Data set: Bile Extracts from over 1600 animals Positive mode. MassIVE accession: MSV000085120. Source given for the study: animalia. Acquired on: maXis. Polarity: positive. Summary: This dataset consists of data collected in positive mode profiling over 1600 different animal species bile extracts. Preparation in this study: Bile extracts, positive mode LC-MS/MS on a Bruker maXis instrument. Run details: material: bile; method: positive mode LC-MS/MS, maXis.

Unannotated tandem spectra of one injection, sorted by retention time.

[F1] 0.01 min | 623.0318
540.006 (100)
623.034 (76)
477.991 (37)
558.019 (29)
393.972 (24)
475.996 (22)
455.987 (21)
413.976 (19)
415.971 (13)
331.955 (13)
541.012 (13)
351.959 (8)
289.941 (7)
395.968 (5)

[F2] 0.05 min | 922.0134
922.014 (100)
790.004 (3)
789.963 (2)
463.003 (2)
623.008 (2)
528.884 (2)

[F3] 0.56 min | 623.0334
540.006 (100)
623.030 (91)
477.990 (40)
558.016 (33)
455.985 (22)
475.995 (21)
393.971 (20)
413.976 (17)
415.969 (15)
331.955 (14)
541.010 (13)
351.957 (10)
289.943 (7)
287.948 (6)

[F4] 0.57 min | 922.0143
922.015 (100)
523.765 (5)
461.835 (4)
905.368 (4)
789.973 (4)

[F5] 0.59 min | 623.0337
540.006 (100)
623.034 (91)
477.987 (36)
558.017 (35)
475.993 (30)
393.969 (24)
455.987 (20)
415.969 (15)
541.009 (14)
413.975 (14)
331.952 (13)
351.961 (12)
478.981 (8)
289.943 (8)

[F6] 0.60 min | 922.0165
922.020 (100)
790.002 (8)
678.014 (6)
260.039 (4)
453.936 (4)
282.145 (4)
607.096 (3)

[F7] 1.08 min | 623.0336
540.007 (100)
623.033 (82)
477.990 (38)
558.016 (33)
393.972 (25)
475.994 (23)
455.985 (20)
415.973 (15)
413.975 (15)
541.011 (14)
331.954 (12)
351.958 (9)
289.941 (7)
457.982 (7)

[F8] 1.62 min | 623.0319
540.006 (100)
623.030 (88)
477.990 (41)
558.015 (35)
475.991 (23)
455.986 (22)
393.970 (22)
413.976 (15)
541.008 (14)
331.954 (14)
415.970 (12)
351.958 (10)
289.943 (7)
125.991 (6)

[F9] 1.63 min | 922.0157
922.009 (100)
789.996 (4)
677.963 (3)
779.855 (2)
294.945 (2)

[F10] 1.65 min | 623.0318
540.006 (100)
623.033 (95)
477.989 (41)
558.017 (37)
475.995 (23)
455.988 (23)
393.970 (22)
413.975 (15)
415.972 (15)
331.952 (12)
541.009 (11)
351.959 (9)
457.980 (7)
289.945 (7)

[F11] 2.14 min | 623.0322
540.006 (100)
623.032 (82)
477.989 (37)
558.018 (32)
475.995 (24)
393.968 (23)
455.987 (21)
413.978 (16)
415.974 (13)
331.952 (13)
541.011 (10)
289.942 (9)
351.957 (8)
290.928 (7)

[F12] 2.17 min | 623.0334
540.006 (100)
623.032 (86)
477.990 (38)
558.018 (35)
393.969 (21)
475.995 (21)
455.986 (19)
413.975 (15)
331.954 (13)
415.972 (12)
541.010 (11)
351.958 (8)
457.986 (7)
289.944 (7)

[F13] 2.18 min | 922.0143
922.013 (100)
790.024 (4)
288.065 (2)
397.998 (2)
246.023 (2)

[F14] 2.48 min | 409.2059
120.079 (100)
129.102 (27)
253.118 (20)
201.127 (8)
212.093 (8)
110.073 (7)
169.086 (6)
121.083 (6)
184.073 (6)
98.979 (5)
205.065 (5)
239.092 (5)
130.100 (5)
163.028 (5)

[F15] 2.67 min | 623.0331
540.006 (100)
623.034 (97)
477.989 (40)
558.019 (33)
475.993 (23)
455.987 (21)
393.968 (20)
413.975 (16)
541.008 (12)
331.952 (11)
415.969 (11)
351.959 (10)
289.940 (6)
457.985 (5)

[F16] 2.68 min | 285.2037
244.165 (100)
147.114 (54)
245.170 (24)
114.066 (22)
185.159 (21)
130.085 (16)
129.101 (14)
209.126 (12)
268.164 (10)
226.156 (9)
172.061 (9)
183.139 (8)
183.114 (7)
181.140 (7)

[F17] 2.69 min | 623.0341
540.007 (100)
623.031 (90)
477.991 (42)
558.018 (33)
393.968 (22)
475.994 (22)
455.988 (21)
413.975 (17)
415.973 (14)
541.011 (12)
331.955 (8)
351.959 (7)
289.947 (7)
287.947 (7)

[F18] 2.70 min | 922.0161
922.014 (100)
301.074 (35)
677.969 (5)
302.069 (4)
582.245 (4)
301.158 (3)
518.042 (3)
490.497 (3)
104.105 (3)
395.124 (3)
460.135 (2)
130.091 (2)
242.144 (2)
789.990 (2)

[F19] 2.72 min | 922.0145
922.015 (100)
301.070 (19)
789.990 (5)
677.982 (5)
301.003 (4)
344.155 (3)
367.135 (2)
760.416 (2)
565.948 (2)
368.126 (2)
154.998 (2)
303.072 (2)
670.298 (2)
677.913 (2)

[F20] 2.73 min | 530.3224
185.162 (100)
213.158 (40)
173.091 (24)
201.086 (21)
342.203 (17)
186.163 (15)
300.153 (14)
189.114 (13)
155.081 (12)
118.083 (11)
413.244 (10)
229.126 (9)
214.116 (8)
102.058 (8)

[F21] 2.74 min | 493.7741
157.133 (100)
185.123 (61)
175.118 (36)
454.279 (30)
285.157 (19)
181.100 (15)
437.252 (15)
426.263 (13)
171.117 (13)
297.186 (12)
158.134 (12)
274.191 (10)
182.082 (9)
420.213 (9)

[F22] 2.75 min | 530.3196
185.164 (100)
213.159 (86)
173.091 (34)
183.077 (28)
342.197 (25)
229.116 (17)
201.086 (17)
155.080 (16)
186.169 (15)
300.155 (14)
185.132 (14)
201.123 (14)
214.162 (13)
118.086 (13)

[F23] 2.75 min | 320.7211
244.166 (100)
143.117 (41)
129.102 (26)
147.111 (23)
226.152 (19)
120.075 (16)
144.121 (15)
185.170 (14)
245.151 (11)
244.099 (9)
148.117 (8)
227.154 (8)
166.067 (8)
130.088 (7)

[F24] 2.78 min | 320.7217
244.164 (100)
143.118 (38)
129.098 (23)
147.112 (23)
130.083 (14)
226.150 (14)
185.157 (11)
227.172 (11)
199.181 (10)
245.171 (10)
166.085 (8)
211.135 (8)
120.081 (7)
227.133 (6)

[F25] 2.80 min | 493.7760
157.133 (100)
185.126 (31)
454.278 (24)
175.117 (17)
437.247 (11)
274.190 (10)
285.155 (9)
181.098 (9)
158.137 (8)
199.179 (8)
245.098 (7)
426.253 (5)
298.211 (5)
237.123 (4)

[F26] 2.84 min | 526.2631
237.123 (100)
120.079 (28)
265.119 (20)
115.086 (20)
244.170 (12)
192.104 (12)
136.074 (12)
215.137 (11)
238.120 (9)
193.099 (9)
155.073 (9)
426.135 (9)
263.158 (9)
242.072 (8)

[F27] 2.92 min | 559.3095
201.123 (100)
229.118 (39)
357.179 (23)
197.129 (15)
226.114 (12)
242.150 (11)
202.128 (11)
267.118 (11)
196.144 (10)
101.068 (9)
129.100 (9)
214.155 (7)
222.090 (7)
213.086 (7)

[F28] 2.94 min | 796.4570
240.135 (100)
454.269 (80)
343.195 (62)
227.099 (50)
353.215 (46)
436.260 (44)
169.097 (41)
796.466 (39)
444.243 (39)
325.224 (28)
341.180 (19)
455.264 (18)
339.207 (16)
426.275 (16)

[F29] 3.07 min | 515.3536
199.181 (100)
227.172 (44)
159.077 (39)
272.162 (33)
254.149 (24)
385.238 (22)
197.132 (17)
181.096 (17)
200.182 (15)
267.242 (15)
171.112 (15)
273.166 (15)
143.116 (14)
289.188 (13)

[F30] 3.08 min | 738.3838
244.128 (100)
261.160 (30)
233.166 (27)
332.195 (26)
147.076 (16)
245.135 (12)
227.097 (8)
234.174 (7)
407.182 (7)
231.091 (6)
333.087 (6)
398.201 (6)
340.157 (6)
467.271 (6)

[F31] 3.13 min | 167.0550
151.022 (100)
133.012 (69)
167.057 (63)
102.951 (25)
153.023 (24)
137.108 (22)

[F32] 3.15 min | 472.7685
428.258 (100)
242.147 (45)
169.131 (36)
143.117 (30)
231.113 (30)
232.135 (28)
197.131 (28)
175.115 (20)
215.113 (20)
429.262 (19)
411.233 (18)
120.078 (16)
245.125 (16)
259.176 (14)

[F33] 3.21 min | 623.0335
540.007 (100)
623.034 (88)
477.990 (44)
558.016 (38)
393.969 (25)
455.989 (24)
475.993 (23)
413.979 (17)
415.972 (15)
541.005 (15)
331.953 (12)
289.945 (9)
351.958 (9)
457.988 (9)

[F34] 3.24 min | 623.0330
540.007 (100)
623.032 (93)
477.989 (38)
558.020 (31)
455.990 (21)
393.969 (20)
475.995 (20)
415.971 (16)
413.974 (15)
331.953 (13)
541.008 (11)
351.954 (9)
289.942 (7)
353.958 (7)

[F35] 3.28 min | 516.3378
199.181 (100)
227.175 (83)
189.121 (53)
159.078 (36)
290.169 (28)
197.129 (22)
215.132 (19)
132.099 (18)
187.104 (16)
245.145 (14)
284.198 (13)
228.179 (12)
272.161 (11)
325.152 (11)

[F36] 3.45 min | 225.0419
225.042 (100)
207.031 (11)
209.009 (7)
191.002 (5)
169.031 (2)
208.029 (2)
210.009 (2)
185.071 (1)
167.054 (1)
192.004 (1)
190.951 (1)
121.051 (1)
210.969 (1)
192.987 (1)

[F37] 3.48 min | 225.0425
225.041 (100)
207.032 (12)
209.008 (7)
191.002 (5)
185.073 (5)
169.037 (4)
208.032 (3)
171.013 (2)
192.981 (2)
173.012 (1)
210.982 (1)
212.997 (1)
118.066 (1)
193.985 (1)

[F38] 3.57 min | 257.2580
257.257 (100)
240.227 (34)
241.227 (10)
191.095 (5)
185.061 (5)
160.013 (4)
100.073 (4)
214.076 (3)
158.056 (3)
241.187 (3)
111.115 (3)
171.053 (3)
227.989 (3)
193.025 (3)

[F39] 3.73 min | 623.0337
540.006 (100)
623.033 (91)
477.989 (40)
558.017 (32)
475.993 (24)
393.968 (22)
455.987 (21)
413.975 (15)
415.975 (14)
331.952 (11)
541.008 (11)
351.959 (8)
353.956 (5)
559.020 (5)

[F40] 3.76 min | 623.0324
540.005 (100)
623.032 (95)
477.988 (36)
558.019 (34)
475.993 (25)
393.970 (23)
455.987 (21)
415.973 (17)
413.972 (16)
331.954 (12)
541.008 (12)
351.955 (10)
289.941 (7)
125.991 (7)

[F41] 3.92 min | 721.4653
721.464 (100)
244.132 (9)
249.000 (5)
279.097 (5)
228.081 (5)
421.217 (5)
540.301 (5)
231.101 (5)
502.272 (5)
621.752 (5)
176.038 (5)
148.002 (4)
129.074 (4)
308.164 (4)

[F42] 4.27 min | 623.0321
540.006 (100)
623.029 (87)
477.992 (41)
558.021 (35)
393.972 (25)
455.988 (22)
475.995 (22)
413.975 (17)
541.008 (11)
415.970 (11)
351.960 (11)
331.956 (9)
289.941 (8)
457.980 (6)

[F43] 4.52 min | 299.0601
299.061 (100)
283.031 (47)
281.050 (12)
267.000 (11)
284.028 (9)
285.025 (7)
265.020 (7)
210.081 (5)
225.040 (5)
267.994 (4)
233.104 (4)
268.987 (4)
247.005 (3)
149.023 (3)

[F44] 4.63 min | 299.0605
299.061 (100)
283.030 (49)
266.998 (26)
281.055 (14)
284.028 (12)
285.018 (10)
265.018 (9)
268.001 (7)
268.976 (5)
286.007 (4)
229.000 (4)
266.020 (3)
282.053 (3)
269.973 (2)

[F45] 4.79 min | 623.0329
540.008 (100)
623.030 (93)
477.988 (42)
558.016 (34)
455.987 (26)
393.970 (24)
475.990 (23)
413.976 (22)
415.973 (18)
331.957 (14)
541.008 (11)
351.958 (10)
289.943 (9)
287.948 (8)

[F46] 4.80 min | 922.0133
922.008 (100)
544.268 (13)
464.283 (10)
395.249 (9)
421.234 (8)
506.227 (6)
920.439 (5)
399.208 (5)
407.198 (5)
511.818 (5)
703.570 (5)
869.902 (5)
499.150 (5)

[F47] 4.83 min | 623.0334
540.008 (100)
623.032 (95)
373.271 (57)
431.274 (55)
477.990 (36)
558.018 (30)
475.992 (25)
393.971 (21)
455.990 (20)
374.277 (17)
413.976 (16)
331.951 (15)
415.969 (14)
432.277 (12)

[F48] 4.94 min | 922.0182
922.008 (100)
514.254 (21)
478.952 (7)
453.230 (7)
245.041 (6)
511.203 (6)
429.258 (6)
513.219 (6)
596.300 (6)
460.959 (6)
435.216 (5)
337.258 (5)
431.279 (5)
790.007 (5)

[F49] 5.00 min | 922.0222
922.018 (100)
577.281 (35)
457.339 (17)
142.936 (15)
789.997 (11)
475.327 (7)
578.259 (7)
595.226 (6)
367.217 (6)
458.327 (6)
578.297 (6)
373.077 (5)
389.228 (5)
506.811 (5)

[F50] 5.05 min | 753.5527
355.262 (100)
373.271 (29)
356.265 (22)
407.241 (11)
374.272 (10)
367.243 (5)
357.264 (5)
408.241 (4)

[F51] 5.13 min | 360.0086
343.263 (100)
344.974 (39)
161.135 (33)
163.150 (22)
175.147 (21)
201.163 (21)
261.185 (19)
233.152 (19)
181.116 (15)
307.243 (14)
173.129 (14)
345.983 (13)
344.271 (13)
147.115 (12)

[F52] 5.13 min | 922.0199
922.011 (100)
217.087 (5)
565.962 (5)
474.993 (5)
511.214 (4)
524.151 (4)

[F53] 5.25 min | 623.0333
540.004 (100)
623.033 (96)
477.989 (49)
558.015 (38)
455.987 (25)
621.423 (25)
475.995 (24)
393.971 (24)
413.974 (18)
541.010 (17)
415.971 (14)
331.955 (12)
351.959 (9)
457.982 (8)

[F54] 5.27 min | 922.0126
922.013 (100)
493.206 (16)
445.297 (14)
413.264 (11)
464.305 (11)
463.298 (8)
503.260 (7)
495.203 (7)
499.320 (7)
140.072 (6)
789.959 (6)
447.236 (6)
317.157 (5)
415.229 (5)

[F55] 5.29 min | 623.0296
540.005 (100)
623.035 (80)
621.418 (62)
477.991 (35)
558.019 (33)
475.994 (20)
393.970 (18)
455.988 (17)
415.972 (16)
331.953 (13)
413.978 (13)
541.011 (12)
351.959 (9)
289.940 (8)

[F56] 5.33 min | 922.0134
922.019 (100)
367.239 (7)
365.142 (6)
585.118 (6)
509.186 (5)
737.118 (5)
330.119 (5)
829.192 (5)

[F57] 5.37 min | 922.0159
922.010 (100)
438.194 (13)
437.197 (8)
437.163 (8)
140.069 (6)
157.079 (5)
561.225 (5)
629.184 (5)

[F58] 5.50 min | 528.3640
258.108 (100)
104.107 (52)
184.070 (38)
497.334 (9)
259.113 (6)
185.078 (6)
496.325 (6)
181.024 (6)
131.086 (4)
265.206 (4)
330.961 (4)
119.080 (4)
288.953 (4)

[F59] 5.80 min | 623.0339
540.006 (100)
623.034 (93)
558.016 (43)
477.988 (42)
475.993 (27)
393.972 (24)
455.987 (22)
413.979 (17)
331.950 (15)
541.000 (14)
415.972 (14)
351.956 (11)
289.946 (9)
204.974 (8)

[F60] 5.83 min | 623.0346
540.005 (100)
623.031 (94)
477.989 (40)
558.017 (35)
455.987 (23)
393.970 (22)
475.994 (22)
331.956 (17)
415.969 (14)
351.962 (13)
541.009 (13)
413.977 (12)
478.990 (7)
289.945 (7)

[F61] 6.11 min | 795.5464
795.543 (100)
351.258 (7)
117.087 (6)
349.240 (6)
164.987 (5)
337.252 (5)
145.006 (5)
196.120 (4)
392.920 (4)

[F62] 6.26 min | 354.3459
354.347 (100)
336.324 (25)
307.312 (10)
119.056 (6)
107.085 (5)
173.129 (5)
287.213 (5)
322.313 (5)
134.070 (5)
257.150 (4)
109.094 (4)
147.094 (4)
337.213 (4)
337.178 (4)

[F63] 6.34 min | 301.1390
301.141 (100)
299.058 (39)
271.081 (32)
283.032 (22)
284.031 (12)
149.044 (11)
297.053 (9)
267.001 (9)
285.017 (8)
281.050 (7)
245.069 (7)
202.014 (7)
147.031 (6)
149.028 (6)

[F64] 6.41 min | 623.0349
540.005 (100)
623.032 (97)
477.988 (44)
393.970 (29)
558.016 (25)
475.993 (22)
455.988 (19)
331.951 (16)
541.007 (14)
415.977 (14)
351.958 (14)
413.978 (14)
289.943 (7)
539.883 (6)

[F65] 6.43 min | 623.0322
623.031 (100)
540.004 (100)
477.990 (39)
558.013 (33)
475.995 (26)
455.990 (23)
393.970 (20)
413.971 (18)
541.009 (16)
415.971 (13)
351.963 (10)
289.941 (9)
329.955 (9)
331.946 (9)

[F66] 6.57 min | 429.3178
429.316 (100)
344.967 (10)
311.297 (8)
371.159 (3)
415.021 (2)
184.069 (2)
411.302 (2)
226.942 (2)
330.248 (2)

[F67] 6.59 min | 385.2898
385.289 (100)
366.327 (7)
158.099 (6)
144.117 (6)
224.111 (6)
245.995 (5)
176.100 (5)

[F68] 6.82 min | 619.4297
540.006 (100)
477.989 (40)
558.012 (34)
455.987 (22)
475.994 (21)
393.969 (19)
415.971 (18)
351.948 (11)
331.952 (11)
413.969 (11)
289.943 (7)
541.004 (7)
352.944 (7)
291.939 (6)

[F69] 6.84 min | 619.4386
619.442 (100)
540.004 (92)
558.020 (35)
477.988 (29)
475.995 (20)
393.970 (20)
455.991 (18)
541.014 (13)
415.976 (10)
413.976 (9)
289.940 (8)
351.967 (8)
331.950 (8)
287.950 (6)

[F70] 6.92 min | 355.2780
355.278 (100)
303.180 (10)
303.132 (8)
96.994 (8)
133.067 (6)
309.868 (5)
109.095 (5)
143.048 (5)
149.062 (5)
101.044 (5)
115.052 (5)

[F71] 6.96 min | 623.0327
540.004 (100)
623.033 (87)
477.984 (37)
558.014 (35)
475.994 (27)
393.972 (18)
415.970 (16)
455.985 (16)
541.006 (13)
413.982 (12)
331.955 (12)
351.956 (10)
269.937 (8)
289.936 (8)

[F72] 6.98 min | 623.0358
540.007 (100)
623.033 (90)
558.016 (38)
477.991 (35)
475.996 (28)
393.970 (25)
455.984 (20)
413.975 (11)
541.014 (11)
621.076 (10)
331.956 (10)
415.968 (10)
351.960 (9)
289.948 (9)

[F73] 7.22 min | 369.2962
369.292 (100)
115.039 (8)
301.143 (5)
335.942 (5)
274.161 (5)
104.057 (5)
171.088 (5)

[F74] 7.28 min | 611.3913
333.237 (100)
334.243 (23)
301.143 (11)
270.980 (8)
200.945 (6)
95.080 (5)
333.155 (5)
261.212 (5)
201.930 (4)
158.969 (4)

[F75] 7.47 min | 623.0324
540.005 (100)
623.030 (96)
477.990 (40)
558.019 (35)
475.992 (23)
455.987 (22)
393.970 (22)
413.977 (18)
541.009 (16)
331.947 (13)
415.978 (11)
351.958 (10)
289.941 (9)
291.942 (8)

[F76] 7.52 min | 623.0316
540.006 (100)
623.033 (85)
477.988 (35)
558.023 (29)
393.975 (22)
475.988 (20)
455.984 (17)
541.008 (16)
413.968 (13)
351.955 (13)
331.956 (11)
415.974 (10)
457.986 (9)
269.932 (9)

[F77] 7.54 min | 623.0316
540.007 (100)
623.033 (85)
477.992 (44)
558.016 (31)
475.996 (28)
393.968 (25)
455.980 (23)
413.975 (17)
331.950 (16)
415.966 (16)
353.947 (10)
541.012 (10)
351.963 (10)
289.940 (9)

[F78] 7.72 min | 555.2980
203.070 (100)
149.022 (69)
159.081 (21)
204.065 (13)
148.986 (9)
226.953 (8)
553.373 (7)
150.037 (6)
102.036 (5)
175.012 (5)
194.077 (5)
341.112 (5)
333.232 (5)
107.086 (5)

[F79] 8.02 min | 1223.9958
423.320 (100)
441.332 (35)
424.324 (29)
442.337 (10)
464.348 (5)
425.327 (4)

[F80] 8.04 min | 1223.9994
423.321 (100)
441.334 (36)
424.325 (28)
442.336 (13)
464.357 (6)
425.331 (5)

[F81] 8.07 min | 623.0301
623.035 (100)
540.006 (100)
558.015 (49)
477.989 (43)
393.970 (27)
455.987 (25)
415.975 (23)
475.989 (21)
413.981 (17)
541.013 (16)
331.949 (16)
457.983 (14)
287.948 (12)
351.962 (11)

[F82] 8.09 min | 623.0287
540.006 (100)
623.036 (91)
477.988 (56)
558.018 (40)
475.995 (28)
413.976 (27)
331.955 (25)
393.963 (24)
455.984 (23)
415.964 (18)
541.006 (15)
457.981 (13)
289.947 (11)
559.020 (9)

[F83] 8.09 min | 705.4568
209.115 (100)
263.129 (18)
210.114 (12)
226.955 (9)
381.294 (5)
264.127 (4)

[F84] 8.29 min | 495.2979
495.298 (100)
360.322 (11)
184.883 (10)
493.347 (9)
158.959 (6)
493.390 (6)
226.945 (6)
109.104 (5)
209.104 (5)
128.958 (5)
303.815 (5)
197.007 (5)
207.098 (5)
210.125 (5)

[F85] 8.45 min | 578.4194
578.422 (100)
196.094 (84)
197.066 (12)
575.410 (9)
225.115 (8)
576.415 (7)
135.004 (7)
417.306 (6)
369.343 (6)
110.052 (6)
122.087 (5)
237.142 (5)

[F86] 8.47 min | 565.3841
565.384 (100)
183.063 (14)
158.964 (12)
226.952 (11)
405.318 (8)
563.432 (8)
181.045 (5)
563.373 (4)
562.414 (4)
264.260 (3)
384.335 (3)
429.304 (3)
282.165 (3)
418.991 (3)

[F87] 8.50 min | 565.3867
565.388 (100)
226.951 (30)
158.964 (12)
563.395 (6)
183.059 (6)
264.257 (6)
563.438 (6)
277.225 (5)
109.100 (5)
311.288 (4)
406.320 (4)
226.898 (4)
265.271 (4)
423.320 (4)

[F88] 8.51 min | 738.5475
738.548 (100)
200.953 (11)
226.952 (8)
484.312 (8)
216.930 (8)
383.343 (7)
383.329 (6)
558.481 (5)
736.481 (5)
576.480 (4)
313.293 (3)
332.924 (3)
212.993 (3)
512.313 (3)

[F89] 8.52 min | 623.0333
623.032 (100)
540.009 (70)
477.987 (37)
475.989 (28)
455.982 (20)
558.019 (19)
393.971 (17)
331.956 (16)
241.106 (14)
587.371 (13)
415.969 (12)
290.929 (11)
351.961 (11)
540.999 (11)

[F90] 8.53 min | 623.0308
623.033 (100)
540.008 (90)
393.969 (37)
558.016 (37)
477.987 (36)
413.972 (27)
475.995 (26)
455.982 (26)
331.945 (21)
541.000 (20)
415.971 (14)
329.961 (13)
351.928 (12)
226.958 (11)

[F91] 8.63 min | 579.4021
579.400 (100)
197.078 (14)
405.311 (7)
577.436 (2)
195.064 (2)
406.320 (2)
383.328 (2)
320.227 (1)
577.367 (1)
423.324 (1)
198.081 (1)
301.148 (1)
321.237 (1)
576.499 (1)
